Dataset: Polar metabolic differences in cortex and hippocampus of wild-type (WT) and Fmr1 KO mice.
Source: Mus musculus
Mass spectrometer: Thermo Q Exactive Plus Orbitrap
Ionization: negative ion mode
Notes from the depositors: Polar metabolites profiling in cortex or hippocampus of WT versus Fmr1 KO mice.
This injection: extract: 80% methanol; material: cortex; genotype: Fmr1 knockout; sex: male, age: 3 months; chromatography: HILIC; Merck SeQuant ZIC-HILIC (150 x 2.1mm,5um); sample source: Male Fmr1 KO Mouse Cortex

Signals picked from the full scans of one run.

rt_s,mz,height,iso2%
173,119.024,5.6e4,-
173,133.040,5.4e4,-
173,161.045,5.3e4,-
173,161.082,4.7e4,-
173,203.093,4.5e4,-
173,196.062,4.5e4,-
173,212.093,4.5e4,-
173,116.024,4.3e4,-
173,228.089,4.3e4,-
173,214.072,4.0e4,-
173,119.060,3.7e4,-
173,243.100,3.3e4,-
173,227.104,3.3e4,-
173,251.105,3.0e4,-
173,223.073,2.9e4,-
174,117.054,1.5e5,-
174,134.046,1.2e5,-
174,105.018,8.0e4,-
174,158.081,4.8e4,-
178,263.065,4.9e4,-
178,133.086,2.8e4,-
181,241.083,3.1e5,-
181,277.060,6.8e4,-
183,170.081,4.0e4,-
183,162.959,3.5e4,-
184,304.079,5.6e4,-
184,242.086,3.7e4,-
187,131.035,1.0e5,-
187,172.062,3.5e4,-
187,161.082,3.5e4,-
188,195.905,9.3e4,-
188,232.924,5.4e4,-
188,90.970,3.9e4,-
190,258.921,7.0e4,-
191,134.046,1.4e5,-
191,91.029,1.3e5,-
191,204.913,5.3e4,-
191,169.061,4.0e4,-
191,78.966,2.9e4,-
193,117.054,2.9e5,-
